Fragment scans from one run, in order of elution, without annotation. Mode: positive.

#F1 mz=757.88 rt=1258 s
266.78 Th / 24
280.86 Th / 20
296.54 Th / 15
298.35 Th / 100
354.97 Th / 11
357.88 Th / 9
358.51 Th / 25
428.62 Th / 40
502.64 Th / 56
757.70 Th / 33

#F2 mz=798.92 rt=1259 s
340.94 Th / 25
408.65 Th / 37
660.14 Th / 12
687.23 Th / 19
689.52 Th / 36
702.97 Th / 32
707.74 Th / 49
725.16 Th / 47
783.35 Th / 12
799.04 Th / 100

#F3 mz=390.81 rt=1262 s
112.54 Th / 3
148.81 Th / 100
162.83 Th / 4
166.61 Th / 54
180.55 Th / 6
258.65 Th / 2
260.30 Th / 16
277.29 Th / 3
278.63 Th / 80

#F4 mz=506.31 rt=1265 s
241.87 Th / 19
393.71 Th / 100
422.32 Th / 22
432.90 Th / 28
458.07 Th / 52
462.90 Th / 42
468.24 Th / 28
473.43 Th / 41
476.05 Th / 35
506.12 Th / 60

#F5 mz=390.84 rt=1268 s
112.41 Th / 5
148.83 Th / 100
149.48 Th / 3
162.74 Th / 3
166.61 Th / 56
180.46 Th / 3
259.82 Th / 7
260.47 Th / 16
278.57 Th / 78

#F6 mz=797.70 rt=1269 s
480.88 Th / 100
568.86 Th / 41
603.71 Th / 33
667.09 Th / 75
672.11 Th / 56
693.54 Th / 26
704.02 Th / 58
722.33 Th / 40
746.71 Th / 51
779.44 Th / 52

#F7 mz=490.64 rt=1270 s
266.53 Th / 47
345.26 Th / 13
378.68 Th / 100
395.96 Th / 20
409.52 Th / 24
410.27 Th / 34
442.02 Th / 12
446.73 Th / 17
447.89 Th / 12
490.99 Th / 38

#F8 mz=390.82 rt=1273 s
112.40 Th / 3
148.87 Th / 100
162.93 Th / 4
166.64 Th / 51
180.68 Th / 6
259.39 Th / 2
260.31 Th / 29
276.83 Th / 2
277.70 Th / 3
278.62 Th / 87

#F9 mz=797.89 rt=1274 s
424.29 Th / 43
700.27 Th / 100
712.80 Th / 6
751.65 Th / 36
758.69 Th / 47

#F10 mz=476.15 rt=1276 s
334.25 Th / 20
335.51 Th / 26
352.95 Th / 24
353.61 Th / 27
380.42 Th / 41
381.36 Th / 55
394.64 Th / 24
395.55 Th / 22
426.00 Th / 19
475.92 Th / 100

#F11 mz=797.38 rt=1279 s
277.32 Th / 23
484.69 Th / 21
630.71 Th / 16
681.03 Th / 33
732.73 Th / 20
742.45 Th / 43
762.06 Th / 22
764.55 Th / 12
780.75 Th / 42
797.20 Th / 100

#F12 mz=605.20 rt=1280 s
369.50 Th / 14
425.64 Th / 20
436.19 Th / 8
438.77 Th / 7
493.08 Th / 66
549.02 Th / 100
549.72 Th / 27
580.39 Th / 7
595.14 Th / 10
605.18 Th / 45

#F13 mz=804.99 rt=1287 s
412.96 Th / 98
413.95 Th / 100
641.09 Th / 10
658.24 Th / 4
786.91 Th / 3
803.21 Th / 2
805.22 Th / 19

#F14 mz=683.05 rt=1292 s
219.72 Th / 30
395.75 Th / 52
479.11 Th / 51
498.02 Th / 32
507.15 Th / 46
629.77 Th / 30
637.02 Th / 33
653.96 Th / 52
664.43 Th / 67
683.18 Th / 100

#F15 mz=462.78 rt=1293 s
366.25 Th / 75
368.92 Th / 52
381.17 Th / 58
389.15 Th / 54
418.16 Th / 93
431.04 Th / 72
443.67 Th / 100
444.97 Th / 43
445.66 Th / 70
462.89 Th / 34

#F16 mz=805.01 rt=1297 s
316.58 Th / 4
412.36 Th / 3
413.04 Th / 100
413.99 Th / 95
419.17 Th / 3
658.28 Th / 2
739.83 Th / 3
741.12 Th / 6
747.34 Th / 2
805.37 Th / 9

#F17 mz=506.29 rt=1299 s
301.03 Th / 33
310.77 Th / 44
376.39 Th / 34
390.65 Th / 33
393.22 Th / 15
394.49 Th / 37
425.20 Th / 16
470.28 Th / 27
499.09 Th / 25
506.03 Th / 100

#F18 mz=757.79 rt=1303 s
238.41 Th / 18
298.43 Th / 100
312.38 Th / 16
326.81 Th / 11
354.61 Th / 14
358.52 Th / 17
428.72 Th / 40
502.59 Th / 42
676.80 Th / 14
757.88 Th / 15

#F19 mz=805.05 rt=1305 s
412.96 Th / 100
413.98 Th / 80
436.03 Th / 4
493.35 Th / 6
506.19 Th / 9
524.08 Th / 4
623.35 Th / 4
730.09 Th / 5
776.70 Th / 10
805.27 Th / 16

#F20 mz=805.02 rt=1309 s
412.28 Th / 3
413.01 Th / 100
414.03 Th / 83
493.42 Th / 6
542.47 Th / 9
609.31 Th / 6
642.97 Th / 4
757.99 Th / 5
780.32 Th / 4
805.10 Th / 10

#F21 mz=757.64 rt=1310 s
280.47 Th / 25
282.44 Th / 45
298.51 Th / 100
312.45 Th / 55
358.49 Th / 37
414.98 Th / 25
502.62 Th / 71
640.63 Th / 24
675.40 Th / 23
693.72 Th / 23

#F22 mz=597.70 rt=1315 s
297.70 Th / 7
298.59 Th / 13
354.53 Th / 17
361.43 Th / 21
401.63 Th / 6
409.99 Th / 10
417.75 Th / 30
485.01 Th / 16
541.18 Th / 100
578.99 Th / 8

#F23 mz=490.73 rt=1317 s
266.47 Th / 30
295.46 Th / 7
298.50 Th / 8
377.28 Th / 9
378.66 Th / 100
388.56 Th / 8
395.74 Th / 10
408.98 Th / 5
410.34 Th / 20
472.82 Th / 6

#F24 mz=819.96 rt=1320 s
461.46 Th / 39
487.23 Th / 33
639.56 Th / 33
661.56 Th / 35
673.02 Th / 62
690.44 Th / 100
700.92 Th / 41
772.75 Th / 37
782.90 Th / 50
796.94 Th / 34

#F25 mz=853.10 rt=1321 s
491.04 Th / 25
492.72 Th / 44
493.60 Th / 28
657.06 Th / 45
696.89 Th / 25
714.98 Th / 25
816.96 Th / 28
837.05 Th / 33
848.98 Th / 23
853.26 Th / 100

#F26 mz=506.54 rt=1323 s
263.56 Th / 47
354.71 Th / 54
400.81 Th / 100
417.72 Th / 42
424.28 Th / 33
425.59 Th / 60
442.09 Th / 50
451.74 Th / 32
460.96 Th / 80
498.16 Th / 36

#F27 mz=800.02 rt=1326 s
340.58 Th / 26
594.57 Th / 100
645.04 Th / 13
669.30 Th / 63
688.05 Th / 24
701.54 Th / 22
753.18 Th / 19

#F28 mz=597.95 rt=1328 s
249.78 Th / 14
298.66 Th / 13
305.53 Th / 11
361.63 Th / 22
362.24 Th / 10
410.58 Th / 10
417.62 Th / 30
466.76 Th / 11
485.55 Th / 11
541.27 Th / 100

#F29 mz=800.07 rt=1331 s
355.89 Th / 26
604.50 Th / 49
605.17 Th / 9
618.66 Th / 43
621.92 Th / 27
686.96 Th / 9
703.06 Th / 16
755.54 Th / 38
782.17 Th / 83
800.19 Th / 100

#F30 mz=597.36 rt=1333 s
298.49 Th / 17
305.51 Th / 26
354.47 Th / 17
361.73 Th / 40
417.80 Th / 39
466.64 Th / 12
485.12 Th / 33
541.26 Th / 100
578.95 Th / 26
579.90 Th / 11

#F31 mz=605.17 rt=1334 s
369.58 Th / 5
410.02 Th / 3
418.16 Th / 2
425.60 Th / 16
426.40 Th / 3
493.07 Th / 43
549.08 Th / 100
549.72 Th / 6
594.97 Th / 18
605.06 Th / 16

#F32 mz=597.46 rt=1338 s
305.69 Th / 28
354.62 Th / 23
361.48 Th / 34
410.36 Th / 12
417.74 Th / 46
485.05 Th / 40
498.42 Th / 15
541.35 Th / 100
578.93 Th / 23
597.07 Th / 21

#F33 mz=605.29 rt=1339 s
369.38 Th / 3
410.06 Th / 3
418.43 Th / 7
425.66 Th / 25
437.00 Th / 3
441.47 Th / 2
493.10 Th / 42
549.17 Th / 100
594.90 Th / 19
605.09 Th / 26

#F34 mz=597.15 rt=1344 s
249.45 Th / 19
298.49 Th / 27
305.72 Th / 42
354.65 Th / 46
361.57 Th / 61
417.48 Th / 41
466.83 Th / 27
484.75 Th / 22
541.18 Th / 100
578.86 Th / 53

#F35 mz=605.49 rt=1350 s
313.60 Th / 2
409.97 Th / 3
425.60 Th / 14
437.02 Th / 3
493.15 Th / 40
549.21 Th / 100
594.94 Th / 19
595.96 Th / 4
605.17 Th / 31
605.80 Th / 3

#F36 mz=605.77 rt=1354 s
369.59 Th / 4
425.95 Th / 11
436.91 Th / 2
493.15 Th / 27
549.29 Th / 100
594.97 Th / 7

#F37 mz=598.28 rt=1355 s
298.68 Th / 10
305.89 Th / 17
361.90 Th / 10
362.59 Th / 12
410.88 Th / 8
417.90 Th / 31
418.69 Th / 12
485.28 Th / 16
541.66 Th / 100
578.90 Th / 8

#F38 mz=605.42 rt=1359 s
362.40 Th / 3
368.95 Th / 2
369.78 Th / 5
418.44 Th / 5
425.71 Th / 16
437.05 Th / 3
493.12 Th / 37
549.23 Th / 100
594.94 Th / 15
605.17 Th / 28

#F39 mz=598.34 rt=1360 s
306.28 Th / 8
355.47 Th / 6
361.49 Th / 7
362.12 Th / 13
410.58 Th / 8
418.14 Th / 28
485.63 Th / 15
541.72 Th / 100
579.83 Th / 6
598.20 Th / 11

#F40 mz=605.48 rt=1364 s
369.82 Th / 5
410.32 Th / 2
425.19 Th / 3
425.87 Th / 13
437.04 Th / 4
493.14 Th / 40
549.25 Th / 100
594.91 Th / 16
595.90 Th / 3
605.15 Th / 49

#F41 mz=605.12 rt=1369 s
369.68 Th / 5
409.90 Th / 7
418.12 Th / 6
425.39 Th / 23
482.88 Th / 3
492.95 Th / 41
493.68 Th / 3
549.01 Th / 100
594.94 Th / 17
605.11 Th / 22

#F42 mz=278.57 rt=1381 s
148.72 Th / 26
162.86 Th / 3
164.16 Th / 5
166.64 Th / 100
204.96 Th / 8
212.76 Th / 9
278.83 Th / 10

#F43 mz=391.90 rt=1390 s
112.57 Th / 4
148.88 Th / 82
149.96 Th / 3
166.62 Th / 42
180.64 Th / 4
259.47 Th / 8
260.41 Th / 41
277.50 Th / 2
278.61 Th / 100

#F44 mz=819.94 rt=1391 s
268.36 Th / 45
394.17 Th / 31
460.65 Th / 60
623.95 Th / 89
672.11 Th / 51
673.30 Th / 53
731.14 Th / 100
753.15 Th / 67
759.37 Th / 65
820.12 Th / 35

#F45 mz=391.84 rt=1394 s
112.52 Th / 5
148.83 Th / 91
149.69 Th / 2
162.94 Th / 3
166.64 Th / 47
180.73 Th / 3
259.28 Th / 3
260.35 Th / 39
278.58 Th / 100
279.57 Th / 2

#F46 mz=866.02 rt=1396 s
334.55 Th / 12
474.97 Th / 95
475.93 Th / 29
490.89 Th / 16
491.96 Th / 47
492.98 Th / 35
505.42 Th / 18
506.44 Th / 91
507.54 Th / 27
866.10 Th / 100

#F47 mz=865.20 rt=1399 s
334.42 Th / 9
352.27 Th / 9
366.12 Th / 7
474.88 Th / 61
488.87 Th / 6
491.14 Th / 6
492.03 Th / 33
505.47 Th / 21
506.39 Th / 70
865.06 Th / 100

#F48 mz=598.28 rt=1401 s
305.71 Th / 10
362.18 Th / 22
410.97 Th / 8
417.58 Th / 10
418.30 Th / 23
484.92 Th / 8
485.72 Th / 17
541.54 Th / 100
542.16 Th / 20
598.19 Th / 9

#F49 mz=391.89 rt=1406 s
112.58 Th / 4
148.88 Th / 83
163.00 Th / 4
166.63 Th / 42
180.64 Th / 4
259.14 Th / 2
260.25 Th / 47
277.71 Th / 3
278.63 Th / 100

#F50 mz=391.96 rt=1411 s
112.46 Th / 7
148.86 Th / 92
163.10 Th / 3
166.63 Th / 38
180.54 Th / 3
259.16 Th / 5
260.33 Th / 40
278.63 Th / 100
279.71 Th / 3

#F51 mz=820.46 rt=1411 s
298.34 Th / 10
447.44 Th / 11
448.49 Th / 26
457.35 Th / 11
564.70 Th / 38
624.30 Th / 40
624.96 Th / 41
789.04 Th / 15
802.57 Th / 12
820.27 Th / 100

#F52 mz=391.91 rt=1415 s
112.48 Th / 7
148.84 Th / 83
149.71 Th / 2
162.91 Th / 8
166.63 Th / 43
180.57 Th / 3
259.92 Th / 19
260.57 Th / 31
277.74 Th / 2
278.58 Th / 100

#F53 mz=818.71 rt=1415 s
562.42 Th / 84
647.05 Th / 100
653.25 Th / 77
708.03 Th / 81
738.72 Th / 42
750.03 Th / 44
752.98 Th / 65
772.05 Th / 46
808.36 Th / 52
818.57 Th / 98

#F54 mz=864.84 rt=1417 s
334.38 Th / 14
352.29 Th / 25
380.23 Th / 24
474.94 Th / 86
491.58 Th / 31
492.22 Th / 54
504.93 Th / 59
506.19 Th / 100
506.96 Th / 13
864.60 Th / 51

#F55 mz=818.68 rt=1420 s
298.48 Th / 21
505.93 Th / 14
623.19 Th / 36
624.48 Th / 12
630.97 Th / 11
732.88 Th / 24
761.26 Th / 8
771.59 Th / 89
801.38 Th / 27
818.38 Th / 100

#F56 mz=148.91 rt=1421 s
58.74 Th / 2
102.60 Th / 2
115.43 Th / 2
116.57 Th / 77
120.88 Th / 3
129.43 Th / 3
130.84 Th / 2
132.97 Th / 3
134.61 Th / 3
148.87 Th / 100

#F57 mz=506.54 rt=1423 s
311.36 Th / 30
313.97 Th / 29
349.94 Th / 38
382.76 Th / 34
390.35 Th / 40
408.12 Th / 31
417.75 Th / 19
425.60 Th / 42
500.64 Th / 22
506.16 Th / 100

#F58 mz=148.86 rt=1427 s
72.62 Th / 2
115.94 Th / 3
116.58 Th / 58
129.80 Th / 8
130.40 Th / 3
134.40 Th / 14
148.75 Th / 100

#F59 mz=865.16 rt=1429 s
316.69 Th / 7
334.43 Th / 13
352.15 Th / 8
474.90 Th / 70
491.59 Th / 26
492.40 Th / 16
504.96 Th / 11
506.08 Th / 42
506.68 Th / 15
865.05 Th / 100

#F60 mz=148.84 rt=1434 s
115.65 Th / 3
116.50 Th / 100
133.89 Th / 6
134.57 Th / 10
148.68 Th / 81

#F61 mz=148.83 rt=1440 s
72.66 Th / 5
84.66 Th / 6
116.48 Th / 70
129.63 Th / 2
130.75 Th / 2
133.48 Th / 3
134.39 Th / 30
148.76 Th / 100

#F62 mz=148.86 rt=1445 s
102.17 Th / 5
116.54 Th / 85
130.49 Th / 4
133.90 Th / 4
134.55 Th / 13
148.83 Th / 100

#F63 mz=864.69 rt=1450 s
334.55 Th / 33
366.12 Th / 19
474.85 Th / 100
491.45 Th / 88
492.27 Th / 45
500.14 Th / 20
505.56 Th / 26
506.35 Th / 92
507.16 Th / 26
864.41 Th / 19

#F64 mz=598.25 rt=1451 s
361.62 Th / 14
362.45 Th / 10
410.23 Th / 8
417.84 Th / 25
418.55 Th / 14
485.30 Th / 18
486.04 Th / 7
541.46 Th / 100
542.16 Th / 15
598.14 Th / 9

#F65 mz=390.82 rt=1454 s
112.41 Th / 3
148.86 Th / 100
162.84 Th / 5
166.64 Th / 51
180.67 Th / 7
259.36 Th / 4
260.32 Th / 23
278.62 Th / 74

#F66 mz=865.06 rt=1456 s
334.36 Th / 10
348.53 Th / 8
352.12 Th / 10
474.88 Th / 91
491.30 Th / 23
492.29 Th / 34
504.29 Th / 15
505.79 Th / 44
506.46 Th / 60
865.07 Th / 100

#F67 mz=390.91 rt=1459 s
112.50 Th / 4
148.88 Th / 100
162.85 Th / 4
166.64 Th / 51
180.57 Th / 6
259.82 Th / 8
260.50 Th / 15
278.57 Th / 82

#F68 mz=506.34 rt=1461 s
150.59 Th / 41
281.59 Th / 40
324.57 Th / 96
364.06 Th / 100
376.71 Th / 29
387.04 Th / 51
411.04 Th / 26
442.25 Th / 32
448.04 Th / 28
490.61 Th / 44

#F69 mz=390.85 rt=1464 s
112.49 Th / 3
148.87 Th / 100
162.89 Th / 4
166.65 Th / 51
180.74 Th / 6
260.30 Th / 22
278.59 Th / 93

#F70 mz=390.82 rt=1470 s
112.56 Th / 3
148.86 Th / 100
162.93 Th / 4
166.62 Th / 42
180.57 Th / 3
259.70 Th / 5
260.43 Th / 15
277.92 Th / 4
278.66 Th / 67

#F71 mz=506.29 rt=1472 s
158.76 Th / 47
366.88 Th / 76
389.56 Th / 46
393.67 Th / 27
418.61 Th / 24
426.31 Th / 100
448.07 Th / 37
449.33 Th / 49
460.89 Th / 35
490.04 Th / 38

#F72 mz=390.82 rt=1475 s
112.48 Th / 3
148.83 Th / 100
162.88 Th / 5
166.04 Th / 3
166.66 Th / 58
180.76 Th / 4
260.27 Th / 24
277.71 Th / 2
278.64 Th / 78

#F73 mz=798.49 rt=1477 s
434.38 Th / 8
442.34 Th / 4
461.34 Th / 23
737.17 Th / 19
759.10 Th / 6
780.22 Th / 5
798.80 Th / 100

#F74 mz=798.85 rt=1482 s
526.00 Th / 23
527.10 Th / 52
527.77 Th / 18
605.74 Th / 37
702.73 Th / 27
716.56 Th / 27
761.95 Th / 26
781.19 Th / 18
782.35 Th / 50
799.09 Th / 100

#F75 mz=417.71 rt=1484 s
213.11 Th / 18
305.46 Th / 53
320.31 Th / 30
337.72 Th / 38
356.19 Th / 100
358.79 Th / 31
360.82 Th / 42
372.02 Th / 17
375.40 Th / 11
399.29 Th / 11

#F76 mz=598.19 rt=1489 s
354.87 Th / 6
361.68 Th / 14
362.55 Th / 10
410.26 Th / 8
417.98 Th / 35
484.92 Th / 9
485.70 Th / 20
541.42 Th / 100
542.13 Th / 15
579.01 Th / 7

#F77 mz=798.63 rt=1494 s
422.71 Th / 75
617.31 Th / 51
685.09 Th / 33
735.14 Th / 32
738.53 Th / 22
753.07 Th / 100
760.19 Th / 24
767.19 Th / 16
783.14 Th / 25
798.28 Th / 70

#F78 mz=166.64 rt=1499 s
55.64 Th / 7
119.78 Th / 64
120.40 Th / 2
133.70 Th / 51
134.61 Th / 38
148.72 Th / 100
152.57 Th / 54
163.01 Th / 4
166.66 Th / 29

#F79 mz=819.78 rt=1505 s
397.12 Th / 29
428.44 Th / 39
623.63 Th / 45
624.58 Th / 100
700.30 Th / 52
706.79 Th / 30
719.97 Th / 23
758.54 Th / 45
790.00 Th / 26
792.92 Th / 46

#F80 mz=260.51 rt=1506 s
85.70 Th / 24
146.69 Th / 25
156.69 Th / 30
186.57 Th / 24
219.81 Th / 16
241.60 Th / 17
242.82 Th / 15
253.92 Th / 36
260.13 Th / 100
260.82 Th / 95

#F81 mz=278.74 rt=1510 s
148.61 Th / 17
149.21 Th / 5
166.53 Th / 100
172.61 Th / 4
182.81 Th / 4
203.38 Th / 5
204.68 Th / 42
222.63 Th / 10
231.57 Th / 10
261.66 Th / 5

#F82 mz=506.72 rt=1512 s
319.92 Th / 100
353.88 Th / 39
362.10 Th / 84
363.48 Th / 64
385.40 Th / 98
394.69 Th / 35
426.00 Th / 38
467.93 Th / 56
477.21 Th / 30
488.81 Th / 49

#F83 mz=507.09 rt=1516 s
376.20 Th / 20
380.48 Th / 64
385.91 Th / 26
394.41 Th / 43
421.02 Th / 25
435.52 Th / 43
449.88 Th / 30
475.39 Th / 33
489.04 Th / 20
506.85 Th / 100

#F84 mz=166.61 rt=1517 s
53.82 Th / 6
119.83 Th / 17
120.94 Th / 14
133.29 Th / 16
134.41 Th / 2
148.83 Th / 100
151.17 Th / 3
152.41 Th / 7
166.70 Th / 16

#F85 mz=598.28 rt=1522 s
298.96 Th / 9
354.46 Th / 9
361.56 Th / 7
362.27 Th / 15
417.47 Th / 20
418.28 Th / 21
484.83 Th / 7
485.59 Th / 24
541.64 Th / 100
578.99 Th / 7

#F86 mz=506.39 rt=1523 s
228.71 Th / 52
259.14 Th / 26
267.18 Th / 62
393.92 Th / 29
401.96 Th / 25
402.93 Th / 34
415.76 Th / 21
425.39 Th / 100
454.57 Th / 20
506.62 Th / 74

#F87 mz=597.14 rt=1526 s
305.57 Th / 21
353.87 Th / 12
361.63 Th / 32
417.44 Th / 48
466.70 Th / 17
484.87 Th / 28
498.30 Th / 12
541.01 Th / 100
578.89 Th / 26
597.18 Th / 12

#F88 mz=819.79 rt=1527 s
428.68 Th / 51
604.53 Th / 34
623.41 Th / 79
707.82 Th / 38
756.62 Th / 58
759.86 Th / 100
773.29 Th / 40
776.18 Th / 34
803.88 Th / 31
819.53 Th / 55

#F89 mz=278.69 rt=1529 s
112.42 Th / 7
148.79 Th / 18
166.57 Th / 100
197.12 Th / 5
198.81 Th / 12
204.40 Th / 25
231.13 Th / 17
232.67 Th / 13
278.90 Th / 16

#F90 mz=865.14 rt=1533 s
334.61 Th / 8
352.22 Th / 9
366.22 Th / 7
474.90 Th / 58
489.55 Th / 5
491.70 Th / 18
492.38 Th / 7
505.05 Th / 7
506.26 Th / 72
865.03 Th / 100

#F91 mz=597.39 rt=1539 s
305.58 Th / 19
354.43 Th / 27
361.48 Th / 29
410.36 Th / 15
417.49 Th / 38
485.09 Th / 36
498.32 Th / 14
541.16 Th / 100
578.88 Th / 24
597.10 Th / 19

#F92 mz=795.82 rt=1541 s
543.56 Th / 43
566.98 Th / 35
571.61 Th / 100
679.81 Th / 35
709.78 Th / 31
721.97 Th / 35
726.12 Th / 75
759.09 Th / 31
786.25 Th / 63
795.83 Th / 85

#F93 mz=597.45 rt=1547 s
305.60 Th / 28
354.66 Th / 21
361.52 Th / 23
417.48 Th / 55
484.73 Th / 24
485.38 Th / 19
498.22 Th / 18
541.16 Th / 100
578.84 Th / 18
597.08 Th / 21

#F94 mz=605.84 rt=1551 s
369.52 Th / 2
418.51 Th / 3
425.84 Th / 9
493.21 Th / 21
549.35 Th / 100
594.92 Th / 6

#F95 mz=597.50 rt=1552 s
249.65 Th / 9
305.53 Th / 20
354.46 Th / 22
361.66 Th / 30
417.61 Th / 39
466.83 Th / 14
485.10 Th / 26
498.30 Th / 13
541.21 Th / 100
578.90 Th / 24

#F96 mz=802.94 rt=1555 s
428.18 Th / 43
595.81 Th / 24
717.06 Th / 32
728.14 Th / 62
730.29 Th / 23
745.10 Th / 53
753.48 Th / 87
770.49 Th / 25
771.30 Th / 81
802.92 Th / 100

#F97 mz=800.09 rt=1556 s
439.03 Th / 59
647.87 Th / 38
651.75 Th / 77
670.75 Th / 38
773.62 Th / 32
780.76 Th / 33
783.55 Th / 75
800.24 Th / 100

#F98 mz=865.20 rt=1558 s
334.18 Th / 10
352.03 Th / 5
474.83 Th / 47
490.85 Th / 7
491.65 Th / 16
492.32 Th / 17
504.73 Th / 11
505.70 Th / 12
506.40 Th / 47
865.03 Th / 100

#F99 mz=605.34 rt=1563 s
313.53 Th / 3
362.34 Th / 3
363.36 Th / 3
369.58 Th / 5
410.14 Th / 4
425.64 Th / 23
493.07 Th / 56
549.23 Th / 100
594.87 Th / 19
605.10 Th / 33

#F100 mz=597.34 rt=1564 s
298.36 Th / 12
305.70 Th / 24
354.60 Th / 14
361.61 Th / 19
417.58 Th / 38
466.78 Th / 13
484.83 Th / 26
498.30 Th / 12
541.14 Th / 100
578.86 Th / 24

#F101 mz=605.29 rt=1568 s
313.60 Th / 2
369.59 Th / 4
418.37 Th / 3
425.61 Th / 14
436.96 Th / 3
492.95 Th / 37
493.59 Th / 6
549.17 Th / 100
595.02 Th / 10
605.09 Th / 36

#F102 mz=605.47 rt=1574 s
362.47 Th / 3
409.91 Th / 4
418.45 Th / 3
425.66 Th / 13
426.27 Th / 3
493.10 Th / 39
549.21 Th / 100
594.92 Th / 9
605.10 Th / 36
605.73 Th / 5

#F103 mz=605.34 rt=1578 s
369.61 Th / 5
410.03 Th / 2
418.54 Th / 5
425.63 Th / 18
493.09 Th / 43
493.79 Th / 2
549.17 Th / 100
594.97 Th / 12
605.11 Th / 26

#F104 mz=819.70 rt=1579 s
429.01 Th / 39
459.78 Th / 70
509.93 Th / 28
560.80 Th / 27
623.23 Th / 100
657.98 Th / 15
758.63 Th / 29
772.76 Th / 18
801.77 Th / 18
806.16 Th / 5

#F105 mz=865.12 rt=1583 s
334.48 Th / 13
352.44 Th / 12
380.53 Th / 7
474.92 Th / 60
487.83 Th / 14
491.27 Th / 12
492.11 Th / 26
506.03 Th / 50
506.69 Th / 21
864.95 Th / 100

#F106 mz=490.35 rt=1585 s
266.70 Th / 45
284.08 Th / 16
377.84 Th / 24
378.66 Th / 100
409.41 Th / 13
410.42 Th / 20
426.68 Th / 12
440.80 Th / 17
472.11 Th / 15
486.26 Th / 12

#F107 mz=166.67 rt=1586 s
108.52 Th / 16
119.68 Th / 17
120.96 Th / 6
134.68 Th / 6
138.16 Th / 8
147.49 Th / 4
148.81 Th / 100
152.31 Th / 7
166.57 Th / 45

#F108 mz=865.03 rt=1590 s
334.40 Th / 14
362.72 Th / 9
474.14 Th / 21
474.87 Th / 87
491.02 Th / 20
492.21 Th / 36
504.58 Th / 10
505.43 Th / 19
506.40 Th / 73
865.07 Th / 100

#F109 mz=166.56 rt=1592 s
106.83 Th / 9
119.84 Th / 36
124.76 Th / 10
134.59 Th / 12
138.38 Th / 6
147.77 Th / 17
148.75 Th / 100
152.32 Th / 9
163.03 Th / 15
166.64 Th / 14

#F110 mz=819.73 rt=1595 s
429.19 Th / 74
491.83 Th / 29
551.73 Th / 100
627.24 Th / 72
692.74 Th / 23
739.26 Th / 24
740.91 Th / 64
775.58 Th / 17
816.33 Th / 54
817.78 Th / 20

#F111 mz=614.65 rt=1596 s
300.21 Th / 16
378.46 Th / 26
470.96 Th / 14
516.16 Th / 15
528.87 Th / 25
532.71 Th / 15
544.40 Th / 100
557.99 Th / 11
576.80 Th / 13
594.35 Th / 23

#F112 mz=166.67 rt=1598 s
107.00 Th / 3
119.80 Th / 61
120.75 Th / 3
132.75 Th / 10
134.61 Th / 9
148.67 Th / 100
149.33 Th / 4
151.84 Th / 12
152.47 Th / 4
166.48 Th / 30

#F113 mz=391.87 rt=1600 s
112.61 Th / 5
148.87 Th / 100
162.78 Th / 3
166.63 Th / 45
180.58 Th / 5
257.94 Th / 2
260.34 Th / 48
277.90 Th / 7
278.66 Th / 94
279.59 Th / 2

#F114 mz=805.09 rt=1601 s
413.01 Th / 100
413.94 Th / 62
419.47 Th / 4
622.31 Th / 8
723.69 Th / 6
724.57 Th / 8
759.17 Th / 7
773.89 Th / 4
787.11 Th / 5
794.88 Th / 6

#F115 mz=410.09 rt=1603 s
250.31 Th / 11
306.31 Th / 18
313.65 Th / 32
328.93 Th / 9
353.89 Th / 11
361.80 Th / 11
362.63 Th / 16
369.43 Th / 100
378.07 Th / 9
384.61 Th / 11

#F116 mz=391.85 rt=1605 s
112.37 Th / 5
148.85 Th / 86
166.63 Th / 40
180.58 Th / 5
259.46 Th / 6
260.37 Th / 33
277.87 Th / 4
278.63 Th / 100

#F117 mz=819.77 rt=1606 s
429.58 Th / 25
524.37 Th / 36
552.89 Th / 37
644.43 Th / 14
688.12 Th / 44
692.88 Th / 19
740.15 Th / 15
775.60 Th / 33
800.96 Th / 100
817.25 Th / 13

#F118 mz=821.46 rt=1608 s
375.82 Th / 23
626.08 Th / 29
636.33 Th / 100
652.85 Th / 16
658.84 Th / 21
740.93 Th / 35
762.51 Th / 32
775.40 Th / 52
805.98 Th / 47
821.09 Th / 84

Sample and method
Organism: Pseudomonas aeruginosa
Instrument: LCQ Advantage
Study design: Pseudomonas aeruginosa PA14 was grown with or without the bile acid taurolithocholic acid (TLCA) to see how it alters specialized metabolism. Extracts were separated into fractions A-G and analysed by tandem MS, with media-only and media plus TLCA controls.
Sample: strain: PA14; treatment: untreated
Project: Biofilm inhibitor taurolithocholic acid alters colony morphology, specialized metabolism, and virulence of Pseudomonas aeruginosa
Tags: Bile acids, biofilms, taurolithocholic acid
